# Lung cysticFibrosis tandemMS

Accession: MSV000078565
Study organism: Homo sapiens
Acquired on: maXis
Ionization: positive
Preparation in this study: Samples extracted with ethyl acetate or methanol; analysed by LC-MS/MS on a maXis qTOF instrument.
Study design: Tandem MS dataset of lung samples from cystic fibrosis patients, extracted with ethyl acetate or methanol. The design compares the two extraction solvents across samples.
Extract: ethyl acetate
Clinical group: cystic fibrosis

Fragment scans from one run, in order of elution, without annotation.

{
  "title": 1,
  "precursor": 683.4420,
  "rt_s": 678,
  "peakList": [[216.9199,100],[613.3394,75],[165.0144,67],[305.1566,62],[645.4146,62],[604.4042,58],[614.5615,55],[442.8705,53],[375.1820,52],[646.4107,52],[259.1186,51],[314.9265,51],[413.0038,51],[481.8076,51],[479.0211,50],[680.4839,50],[313.2729,49],[383.9066,49]]
}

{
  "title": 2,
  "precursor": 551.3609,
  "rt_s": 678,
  "peakList": [[551.3537,100],[481.2622,19],[549.4395,11],[468.2014,8],[482.2750,8],[549.3396,7],[215.0829,7],[510.2921,6],[481.1659,6],[523.6272,6],[122.0992,6],[258.9713,6],[401.4016,6],[463.3066,6],[465.3215,5],[364.1808,5],[426.2076,5],[287.1462,5]]
}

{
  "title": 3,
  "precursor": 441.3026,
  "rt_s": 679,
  "peakList": [[441.2971,100],[438.5022,21],[438.2431,10],[439.5084,6],[188.0994,5],[179.0722,4],[317.1025,4],[284.3422,4],[287.1403,4],[367.2065,4],[394.3666,4],[200.9534,4],[308.9819,4],[425.3261,4],[261.8615,4],[175.0167,4],[169.8571,4],[398.8914,4]]
}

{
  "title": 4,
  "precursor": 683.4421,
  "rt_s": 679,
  "peakList": [[683.4334,100],[614.5423,8],[241.1058,8],[613.3290,7],[626.3576,7],[263.1315,6],[265.1070,6],[326.8877,6],[652.8983,6],[125.1300,6],[355.0780,6],[248.0723,6],[294.1749,5],[681.4312,5],[361.0109,5],[147.0688,5],[473.3537,5],[269.2664,5]]
}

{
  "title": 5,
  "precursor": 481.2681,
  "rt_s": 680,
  "peakList": [[481.2639,100],[441.2990,22],[335.1208,12],[442.3090,10],[479.2463,7],[265.1491,7],[439.2700,7],[432.9879,7],[151.1208,7],[175.0694,7],[141.1532,7],[112.0573,6],[221.1420,6],[315.1040,6],[395.1374,6],[225.7904,6],[479.4188,6],[413.1060,6]]
}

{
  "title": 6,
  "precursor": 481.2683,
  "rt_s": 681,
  "peakList": [[441.2943,100],[479.2533,34],[442.3010,29],[355.3857,27],[343.2235,24],[433.3507,24],[408.8391,24],[411.2418,23],[120.9898,23],[413.0173,23],[311.1787,22],[416.1040,22],[446.7828,22],[200.9536,21],[411.7406,20],[166.0927,20],[226.1225,20],[226.9580,20]]
}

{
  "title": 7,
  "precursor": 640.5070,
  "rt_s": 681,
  "peakList": [[569.3124,100],[638.3451,92],[570.3151,89],[637.4043,89],[420.7148,71],[500.4099,70],[244.9363,68],[576.4755,67],[217.1133,64],[366.9704,62],[187.1185,61],[300.9669,61],[573.3973,60],[557.2674,59],[638.4382,59],[469.4393,58],[485.2917,58],[430.9232,57]]
}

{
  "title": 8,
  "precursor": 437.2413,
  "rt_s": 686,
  "peakList": [[437.2366,100],[434.2072,8],[434.2473,7],[434.7656,7],[228.7536,7],[149.0223,6],[381.8560,6],[133.0794,6],[363.4304,6],[367.2941,6],[216.9226,5],[435.2293,5],[414.1336,5],[435.2654,5],[434.1602,5],[305.2025,4],[430.6519,4],[129.9152,4]]
}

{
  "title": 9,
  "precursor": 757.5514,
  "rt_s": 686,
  "peakList": [[757.5408,100],[755.4501,20],[226.9494,15],[195.0049,7],[184.0716,7],[216.9285,7],[485.3701,7],[320.8654,7],[267.9978,7],[278.9633,6],[692.8402,6],[339.2837,6],[620.5354,6],[209.0342,5],[474.3615,5],[755.7062,5],[164.9892,5],[624.8567,5]]
}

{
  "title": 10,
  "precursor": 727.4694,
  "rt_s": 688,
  "peakList": [[226.9499,100],[592.5049,77],[704.3896,73],[210.0360,71],[725.4160,70],[621.4167,69],[551.3414,66],[431.9155,65],[325.2022,60],[495.2459,60],[685.4256,59],[724.5691,59],[250.8810,58],[337.9318,57],[558.8458,57],[298.0222,56],[589.4869,56],[659.8799,56]]
}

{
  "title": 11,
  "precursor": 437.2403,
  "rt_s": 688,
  "peakList": [[437.2343,100],[352.3682,8],[123.1083,8],[190.8320,8],[432.8090,7],[424.3288,7],[155.0739,7],[371.1698,7],[246.1952,6],[129.9875,6],[391.7664,6],[434.2091,6],[309.1037,6],[435.2339,6],[240.2350,6],[377.0806,5],[269.7328,5],[289.1728,5]]
}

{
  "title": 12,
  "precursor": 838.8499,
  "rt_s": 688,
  "peakList": [[226.9516,100],[653.6007,44],[652.5994,43],[836.6705,42],[362.9268,35],[430.9121,30],[634.8726,25],[654.6059,25],[835.6617,21],[702.8596,18],[836.5964,14],[227.9626,13],[146.9842,13],[797.6204,13],[203.7860,12],[436.3883,12],[95.0838,12],[566.9533,12]]
}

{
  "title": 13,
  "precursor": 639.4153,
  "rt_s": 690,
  "peakList": [[569.3127,100],[637.4083,62],[637.2798,58],[300.9866,57],[283.2571,56],[636.4042,55],[419.2375,54],[430.9091,52],[362.9198,51],[287.1463,49],[566.9169,43],[243.1236,42],[596.3755,42],[170.1005,42],[500.8846,42],[241.0187,39],[291.2231,39],[123.9396,37]]
}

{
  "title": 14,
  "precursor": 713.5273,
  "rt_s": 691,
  "peakList": [[711.4310,100],[289.1153,53],[710.4670,49],[645.5344,48],[480.3199,47],[352.9249,44],[282.0148,44],[129.9875,41],[197.0714,41],[226.9471,41],[265.9753,40],[421.2524,40],[469.9166,40],[651.9973,40],[377.0960,38],[143.0811,37],[582.0906,37],[145.9584,36]]
}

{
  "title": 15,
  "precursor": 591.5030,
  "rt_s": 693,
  "peakList": [[525.2895,100],[173.0794,60],[589.4330,46],[574.4122,45],[588.7191,40],[589.3989,40],[589.3599,38],[573.4007,35],[231.0882,34],[331.1634,34],[253.2754,33],[446.3821,31],[222.1634,31],[243.1237,31],[214.1184,30],[260.1125,30],[339.0628,29],[544.3889,29]]
}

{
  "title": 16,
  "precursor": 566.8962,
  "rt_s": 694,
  "peakList": [[362.9272,100],[226.9507,85],[158.9630,74],[565.3666,46],[294.9378,45],[430.9163,35],[565.3340,30],[565.3485,30],[227.9534,19],[208.1372,18],[530.3362,18],[514.2953,18],[534.8404,16],[563.3772,16],[563.4499,16],[304.9743,15],[478.9689,15],[145.9703,15]]
}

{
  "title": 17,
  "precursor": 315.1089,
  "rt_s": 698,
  "peakList": [[315.1045,100],[313.2007,11],[313.2317,8],[122.1018,7],[243.8135,7],[313.1542,7],[245.9462,6],[166.7934,6],[184.1098,6],[279.2360,5],[245.0608,5],[166.9527,5],[280.8241,5],[202.0521,5],[254.1630,5],[283.1929,5],[248.8721,4]]
}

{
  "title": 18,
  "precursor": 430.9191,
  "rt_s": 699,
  "peakList": [[226.9515,100],[158.9650,21],[429.2723,18],[429.3249,17],[429.3753,15],[294.9331,9],[416.2558,8],[428.2816,7],[429.2378,6],[227.9545,6],[415.2724,6],[429.1657,6],[397.2419,6],[408.4207,5],[189.0885,5],[94.9037,5],[120.9876,5],[225.9101,5]]
}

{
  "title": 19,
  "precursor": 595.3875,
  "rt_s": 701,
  "peakList": [[595.3789,100],[592.4848,13],[525.2858,12],[226.9526,11],[507.3038,8],[139.0782,7],[341.3049,7],[260.0836,7],[437.1410,7],[529.3704,7],[313.2661,6],[431.9362,6],[593.3557,6],[113.8501,6],[443.4530,6],[533.5258,6],[271.1496,6],[236.9897,5]]
}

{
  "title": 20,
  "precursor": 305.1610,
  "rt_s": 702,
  "peakList": [[303.1048,100],[303.1374,56],[248.7957,52],[200.2370,48],[276.8496,38],[303.0746,38],[212.2357,35],[231.1634,35],[279.8003,35],[129.9873,33],[198.9721,32],[256.9835,32],[303.3518,32],[203.7914,31],[177.8941,30],[180.9079,30]]
}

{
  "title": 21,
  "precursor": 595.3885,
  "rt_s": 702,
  "peakList": [[525.2877,100],[593.3544,63],[456.8369,58],[339.2958,58],[383.7816,50],[287.0853,46],[337.1892,46],[546.0418,46],[473.1690,45],[158.9594,44],[593.5021,44],[467.1727,43],[173.0817,42],[325.0618,42],[214.1151,40],[452.1841,40],[359.1711,39],[362.9249,39]]
}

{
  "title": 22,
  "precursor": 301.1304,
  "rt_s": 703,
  "peakList": [[299.1494,100],[165.0193,91],[299.1907,90],[257.0919,82],[299.0634,81],[207.2654,78],[172.1172,75],[243.1358,75],[163.1386,73],[221.1323,66],[223.1279,60],[262.0699,58],[283.1749,58],[172.1355,55],[231.0939,54]]
}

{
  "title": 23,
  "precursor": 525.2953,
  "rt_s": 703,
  "peakList": [[525.2885,100],[523.5942,17],[522.5925,16],[483.3474,13],[455.3101,11],[322.9703,9],[523.2485,9],[450.2401,8],[518.8306,8],[181.9477,8],[453.9669,8],[507.4194,8],[268.3037,8],[341.1978,8],[522.3027,7],[248.2312,7],[449.2274,7],[158.9627,7]]
}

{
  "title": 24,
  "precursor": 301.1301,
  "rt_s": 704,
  "peakList": [[129.9898,100],[299.1121,83],[165.0197,82],[171.0985,66],[97.1239,65],[232.9702,61],[253.1773,58],[187.9490,53],[299.1740,52],[251.8653,51],[111.0736,49],[284.1740,48],[218.9282,47]]
}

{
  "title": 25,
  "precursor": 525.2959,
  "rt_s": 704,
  "peakList": [[522.5947,100],[523.2964,79],[119.0866,55],[323.1569,50],[522.7767,48],[199.1718,46],[324.3346,45],[108.0830,44],[325.0552,44],[523.3362,43],[254.1438,42],[216.9135,42],[386.2573,42],[522.3174,40],[133.0724,38],[265.9560,38],[458.1485,38],[512.7314,38]]
}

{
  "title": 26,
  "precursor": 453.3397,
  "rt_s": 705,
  "peakList": [[453.3344,100],[187.0365,59],[414.0604,10],[171.0726,10],[288.1151,10],[451.1282,9],[210.1199,9],[425.2765,9],[209.1060,8],[188.0399,8],[422.4134,8],[451.2300,8],[228.2633,8],[383.3033,7],[393.2005,7],[389.1761,7],[419.2585,7],[451.2918,6]]
}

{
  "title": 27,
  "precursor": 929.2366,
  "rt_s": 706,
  "peakList": [[355.0686,100],[445.1202,99],[373.1009,97],[371.1035,92],[223.0627,70],[446.1191,70],[429.0875,70],[356.0680,63],[341.0189,63],[430.0808,57],[926.2531,53],[925.2672,50],[266.9976,49],[656.6389,49],[927.2567,47],[358.0608,45],[374.1090,43],[282.0474,42]]
}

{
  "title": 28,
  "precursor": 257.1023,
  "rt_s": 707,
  "peakList": [[257.0992,100],[169.1135,8],[167.0832,7],[225.1238,7],[187.1262,6],[228.1519,6],[189.0881,6],[164.0576,5],[208.9131,5],[255.1737,5],[213.0077,5],[181.1438,5],[225.9066,5],[239.1448,4]]
}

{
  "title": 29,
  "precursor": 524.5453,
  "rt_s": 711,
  "peakList": [[524.5396,100],[268.3034,77],[522.5982,40],[506.5316,27],[522.2643,27],[232.1335,25],[257.2654,25],[522.8010,23],[155.1388,21],[269.3100,21],[286.3159,21],[357.0832,21],[450.5251,21],[522.3472,21],[455.2289,20],[399.1105,19],[166.0876,18],[270.3195,18]]
}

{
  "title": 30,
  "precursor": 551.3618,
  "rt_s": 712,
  "peakList": [[551.3541,100],[158.9655,10],[226.9574,8],[481.2612,8],[315.2306,7],[503.2365,7],[548.5217,7],[209.0368,7],[349.9413,6],[549.3062,6],[477.2728,5],[516.2650,5],[160.8019,5],[459.3629,5],[156.0790,5],[254.1438,5],[547.1406,5],[549.5165,5]]
}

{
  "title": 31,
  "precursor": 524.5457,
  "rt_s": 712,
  "peakList": [[524.5391,100],[268.3006,89],[522.5949,52],[522.3047,39],[456.3093,29],[457.3100,22],[226.9542,22],[111.1219,21],[381.3463,21],[386.2299,21],[288.9598,20],[256.2618,19],[287.3152,19],[286.3144,19],[521.3168,19],[327.1966,18],[437.3117,18],[331.1708,18]]
}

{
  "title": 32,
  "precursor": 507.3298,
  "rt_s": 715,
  "peakList": [[507.3274,100],[505.3128,14],[437.2350,12],[171.0593,10],[315.1985,9],[265.9687,9],[460.2055,9],[214.1211,8],[484.2737,8],[240.1300,8],[300.9624,8],[361.1006,8],[305.1601,8],[243.1158,8],[333.1103,8],[505.2776,8],[199.9810,7],[234.0827,7]]
}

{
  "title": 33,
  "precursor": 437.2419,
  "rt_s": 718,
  "peakList": [[437.2374,100],[435.2168,11],[248.1034,9],[301.0872,8],[369.2678,8],[129.9899,8],[165.0120,8],[249.0947,7],[435.1555,7],[271.1302,7],[304.1641,7],[116.1180,7],[300.9682,7],[315.1567,6],[389.3293,6],[334.9290,6],[360.9275,6],[149.0198,5]]
}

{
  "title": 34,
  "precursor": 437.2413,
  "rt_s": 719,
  "peakList": [[437.2357,100],[265.9854,4],[165.0122,4],[382.3342,4],[434.2761,4],[233.1102,4],[435.2212,4],[300.9784,4],[386.2616,4],[427.7789,4],[367.0042,4],[372.9587,4],[273.0665,4],[375.2020,4],[426.1715,4],[301.0872,4],[178.0379,4],[181.9294,4]]
}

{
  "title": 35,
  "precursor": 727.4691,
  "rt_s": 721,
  "peakList": [[727.4621,100],[725.4534,10],[685.4316,8],[693.5878,7],[725.6039,7],[418.9131,6],[265.9621,6],[683.2365,6],[451.3403,6],[724.4713,6],[725.6765,6],[338.1449,6],[256.1369,6],[644.5226,6],[683.1689,6],[184.0707,5],[129.9924,5],[565.0777,5]]
}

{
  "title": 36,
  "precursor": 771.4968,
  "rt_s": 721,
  "peakList": [[771.4893,100],[226.9527,35],[498.9016,28],[158.9636,24],[362.9232,21],[566.8894,20],[184.0716,19],[430.9126,14],[769.4748,12],[769.6245,8],[133.0658,8],[683.4861,8],[369.3563,8],[767.6301,7],[337.2748,7],[584.1054,7],[768.4510,7],[551.3897,7]]
}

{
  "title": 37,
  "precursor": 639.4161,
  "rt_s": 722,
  "peakList": [[639.4074,100],[432.9154,10],[637.3909,9],[573.3929,9],[311.2929,8],[569.3224,8],[636.4554,7],[636.6634,7],[363.9320,7],[440.2323,7],[183.8801,6],[264.2620,6],[345.1607,6],[589.1447,6],[367.1909,6],[557.2110,6],[200.9533,6],[229.1388,6]]
}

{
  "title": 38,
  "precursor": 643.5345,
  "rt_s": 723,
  "peakList": [[640.4062,100],[641.4057,43],[641.3498,30],[265.9613,19],[641.5026,19],[440.9511,18],[218.9280,15],[639.4037,15],[532.4598,15],[508.9406,15],[339.2851,14],[639.6858,13],[375.9416,13],[512.3797,12],[129.9920,12],[250.2605,12],[304.9829,12],[208.1861,11]]
}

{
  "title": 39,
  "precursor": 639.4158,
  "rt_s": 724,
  "peakList": [[639.4066,100],[569.3199,13],[637.3887,7],[553.2888,6],[109.1051,5],[635.4521,5],[230.1183,4],[419.2253,4],[297.0029,4],[265.9655,4],[399.8009,4],[200.0965,4],[362.9360,4],[440.2410,4],[474.2214,4],[551.3972,4],[566.7891,4],[233.1189,4]]
}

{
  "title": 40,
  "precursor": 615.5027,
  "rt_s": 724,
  "peakList": [[613.3359,100],[615.4959,35],[613.1844,12],[345.1565,11],[457.4798,11],[552.3974,11],[547.3914,11],[149.0633,10],[340.3021,10],[593.0569,10],[557.3557,10],[351.1367,10],[357.0680,10],[577.3625,9],[577.4724,9],[612.4888,9],[283.0376,9],[440.2076,9]]
}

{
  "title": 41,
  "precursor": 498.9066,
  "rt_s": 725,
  "peakList": [[226.9487,100],[158.9611,19],[362.9268,16],[363.9322,14],[497.3066,14],[456.3191,13],[430.9097,12],[455.3039,12],[165.0196,10],[305.0769,10],[319.1423,9],[364.9218,8],[399.2364,8],[157.0348,8],[411.2754,8],[190.1016,8],[315.1846,8],[251.1522,8]]
}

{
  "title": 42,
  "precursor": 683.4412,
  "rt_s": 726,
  "peakList": [[683.4321,100],[615.4918,20],[616.4959,8],[681.4036,8],[613.3408,7],[615.3610,6],[393.1971,5],[585.1329,5],[651.3928,5],[345.2415,5],[617.5090,5],[551.3272,5],[680.4775,5],[593.3574,5],[186.0879,4],[312.2948,4],[311.2971,4],[231.7540,4]]
}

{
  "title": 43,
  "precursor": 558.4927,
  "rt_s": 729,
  "peakList": [[558.4852,100],[226.9538,14],[555.3058,10],[556.3077,9],[355.8994,7],[217.1055,7],[430.9451,6],[382.3062,6],[508.2461,6],[295.2234,6],[555.3525,6],[368.8781,5],[451.7076,5],[133.0840,5],[352.9009,5],[356.9023,5],[362.9375,5],[493.5039,5]]
}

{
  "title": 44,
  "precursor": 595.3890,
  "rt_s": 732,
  "peakList": [[525.2875,100],[526.2888,75],[396.1860,48],[593.3239,48],[283.2629,42],[401.9369,41],[576.3555,40],[237.1126,35],[121.0663,34],[352.9031,34],[593.5082,34],[199.0935,34],[529.3851,34],[592.3608,34],[430.9121,32],[469.2342,32],[331.1713,32],[371.1667,32]]
}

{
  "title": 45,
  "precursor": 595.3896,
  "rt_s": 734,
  "peakList": [[595.3834,100],[525.2997,19],[313.2754,11],[593.3597,11],[561.3339,11],[362.9229,9],[526.2906,8],[355.0860,8],[551.8339,7],[338.3354,7],[254.2873,7],[516.6871,7],[199.0882,7],[282.2966,7],[211.2119,7],[591.5050,7],[593.8832,7],[469.2506,6]]
}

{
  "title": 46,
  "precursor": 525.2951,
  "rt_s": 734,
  "peakList": [[525.2875,100],[522.5953,18],[523.2832,15],[522.2669,13],[516.3389,8],[417.1602,8],[425.2611,8],[265.9828,8],[522.4918,8],[355.2473,8],[227.2077,8],[392.0238,8],[445.3629,8],[453.2361,7],[518.3163,7],[130.9925,7],[461.2126,7],[265.9568,7]]
}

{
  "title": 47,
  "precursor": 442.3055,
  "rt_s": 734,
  "peakList": [[442.3005,100],[351.1974,96],[315.1715,61],[197.9781,55],[301.2985,55],[377.2983,55],[290.1185,53],[347.1641,52],[373.7437,50],[425.1996,48],[265.9736,47],[141.0896,46],[440.4933,45],[376.7498,44],[363.7686,42],[373.1747,42],[439.5125,42],[219.0879,41]]
}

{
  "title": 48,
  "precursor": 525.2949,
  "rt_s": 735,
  "peakList": [[525.2874,100],[522.5890,23],[523.2711,10],[460.9039,7],[477.2949,7],[106.9506,6],[458.9541,6],[465.4769,6],[489.3007,6],[465.2451,6],[523.2123,6],[488.2758,6],[320.8651,6],[393.9081,6],[218.1020,6],[227.0506,6],[518.8951,6],[270.1451,5]]
}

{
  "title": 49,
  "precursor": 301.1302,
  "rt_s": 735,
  "peakList": [[301.1277,100],[136.0310,8],[280.1706,8],[299.2259,8],[260.1994,7],[282.2892,7],[157.0425,7],[299.2878,6],[149.1777,6],[299.1506,6],[264.8898,6],[299.1055,6],[155.0815,5],[252.8832,5],[298.3455,5],[143.9942,5],[283.1690,5],[232.9765,5]]
}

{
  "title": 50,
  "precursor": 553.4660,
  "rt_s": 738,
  "peakList": [[551.3545,100],[551.6245,27],[550.6278,18],[483.2675,10],[518.2646,10],[331.1706,10],[551.8342,9],[136.1190,9],[158.9613,9],[231.1214,9],[465.2342,8],[550.5521,8],[480.2588,8],[155.0689,8],[244.1298,8],[197.9802,8],[256.1234,7],[435.3789,7]]
}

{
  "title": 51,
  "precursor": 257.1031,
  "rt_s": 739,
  "peakList": [[257.0993,100],[239.1480,10],[153.0714,8],[151.0987,7],[199.8352,7],[229.8774,7],[255.1696,7],[189.0473,6],[188.9762,6],[202.1509,6],[213.0080,5],[238.9912,5],[244.1116,5]]
}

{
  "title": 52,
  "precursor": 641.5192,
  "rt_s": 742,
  "peakList": [[641.5109,100],[639.4064,78],[435.9481,4],[327.1930,4],[620.1480,4],[630.4211,4],[156.9975,4],[265.9602,4],[189.9728,3],[262.7762,3],[606.6079,3],[126.0736,3],[437.1660,3],[570.3285,3],[264.2683,3],[344.3071,3],[462.4810,3],[498.8878,3]]
}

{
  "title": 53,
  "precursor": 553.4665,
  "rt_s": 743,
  "peakList": [[553.4595,100],[551.3541,34],[551.1944,4],[500.3159,4],[257.1023,4],[551.6255,4],[517.6046,3],[375.7380,3],[494.9724,3],[478.4216,3],[170.0957,3],[483.2379,3],[551.8329,3],[198.0002,3],[436.7425,3],[199.0907,3],[320.8689,3],[483.3734,3]]
}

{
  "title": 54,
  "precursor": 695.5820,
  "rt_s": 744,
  "peakList": [[695.5739,100],[691.5350,15],[693.5460,15],[327.2312,12],[362.9293,11],[137.1355,10],[325.2116,9],[158.9682,9],[216.1819,8],[370.3537,8],[185.0746,8],[306.8941,8],[693.4745,8],[135.1184,8],[235.1468,8],[430.9128,8],[466.1556,7],[265.9628,7]]
}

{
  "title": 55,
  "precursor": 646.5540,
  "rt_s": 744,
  "peakList": [[643.5214,100],[646.5466,93],[644.5256,61],[642.5158,29],[626.6114,12],[284.2930,11],[643.3615,9],[341.3058,9],[226.9458,8],[265.9628,8],[557.0798,8],[643.4473,8],[263.1637,8],[645.0018,8],[385.8786,8],[364.2956,7],[386.8485,7],[135.1151,7]]
}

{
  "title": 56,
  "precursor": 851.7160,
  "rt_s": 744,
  "peakList": [[851.7107,100],[849.6940,66],[226.9535,23],[339.2906,19],[237.2229,18],[808.0029,17],[569.4579,16],[547.4649,15],[550.4878,15],[848.6794,14],[575.5051,13],[184.0703,13],[598.4824,11],[848.7380,11],[185.0746,11],[597.4920,10],[189.1376,10],[519.4348,9]]
}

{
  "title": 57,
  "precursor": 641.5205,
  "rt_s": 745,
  "peakList": [[641.5135,100],[639.4056,5],[337.2784,1],[339.2857,1],[226.9501,1],[401.9338,1],[341.3086,1]]
}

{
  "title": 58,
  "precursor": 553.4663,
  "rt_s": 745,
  "peakList": [[551.3531,100],[379.2319,8],[511.3630,8],[296.3213,7],[198.0475,7],[268.2940,7],[465.2320,7],[218.0725,7],[362.9402,7],[498.2304,7],[479.2526,6],[436.3014,6],[467.1350,6],[487.3396,6],[261.1308,6],[330.8922,6],[485.7948,6],[547.2757,6]]
}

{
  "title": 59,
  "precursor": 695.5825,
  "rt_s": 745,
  "peakList": [[695.5727,100],[693.4713,21],[226.9469,16],[693.5561,14],[327.2279,13],[692.4688,12],[691.4658,12],[693.4336,11],[566.7944,9],[681.7328,9],[555.5447,9],[129.9853,9],[485.2950,9],[672.1876,9],[191.1868,9],[328.2267,8],[351.0439,8],[341.2316,7]]
}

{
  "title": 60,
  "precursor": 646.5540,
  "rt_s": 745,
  "peakList": [[643.5229,100],[646.5467,71],[644.5281,40],[642.5059,25],[469.9294,6],[111.0862,6],[617.3076,6],[218.9106,5],[252.2650,5],[375.2557,5],[339.2903,5],[562.1999,5],[265.2751,5],[600.9032,5],[632.7012,5],[568.8425,5],[284.3004,5],[310.9079,5]]
}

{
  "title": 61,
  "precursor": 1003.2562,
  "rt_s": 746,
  "peakList": [[371.1022,100],[226.9484,98],[447.1152,90],[341.0350,88],[429.0795,81],[266.9953,71],[282.9647,65],[265.9658,62],[340.3868,62],[359.9263,61],[275.0292,55],[374.1016,55],[391.1133,55],[281.0539,54],[356.0752,54],[493.2249,54],[224.0535,53],[295.9618,53]]
}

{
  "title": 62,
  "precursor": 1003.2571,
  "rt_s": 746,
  "peakList": [[1003.2437,100],[371.0985,17],[372.1019,17],[341.0158,15],[355.0658,14],[446.1240,14],[1000.2830,14],[1001.2836,13],[281.0509,11],[373.0986,11],[343.0108,10],[429.0916,10],[999.2999,10],[1001.5739,9],[207.0425,9],[388.9474,9],[226.9482,8],[402.9503,8]]
}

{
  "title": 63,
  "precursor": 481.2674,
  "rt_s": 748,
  "peakList": [[481.2628,100],[441.2950,19],[442.3077,10],[479.3123,9],[112.0174,9],[299.0716,8],[209.1035,8],[270.0114,8],[383.2728,8],[311.0033,8],[226.9580,7],[265.9729,7],[248.2104,6],[413.2155,6],[270.9767,6],[456.2863,6],[165.0099,6],[453.2697,6]]
}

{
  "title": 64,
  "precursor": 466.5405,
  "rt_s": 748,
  "peakList": [[466.5347,100],[265.9630,28],[463.2997,26],[464.3028,22],[463.7883,18],[464.3844,17],[219.1054,11],[158.9634,11],[243.1182,10],[442.1397,10],[315.1607,10],[442.1690,10],[127.1478,9],[337.1652,9],[129.9924,9],[242.2814,9],[379.2018,8],[400.2678,8]]
}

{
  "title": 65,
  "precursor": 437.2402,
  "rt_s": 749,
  "peakList": [[437.2360,100],[435.2163,10],[351.1082,9],[356.1589,8],[372.0454,7],[268.0112,7],[231.0950,7],[331.1717,7],[370.9641,7],[335.8441,6],[149.0177,6],[324.1170,6],[371.1710,6],[395.2288,6],[273.0243,6],[342.2439,6],[155.0669,6],[265.9340,5]]
}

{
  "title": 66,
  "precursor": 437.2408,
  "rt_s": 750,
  "peakList": [[437.2353,100],[422.7285,7],[194.0891,7],[364.2348,7],[367.9959,7],[132.0829,7],[393.2175,6],[97.0300,6],[357.1465,6],[251.8498,6],[430.9285,6],[326.2116,6],[435.2178,6],[253.1745,6],[434.2803,6],[357.4248,5],[435.1846,5],[254.0014,5]]
}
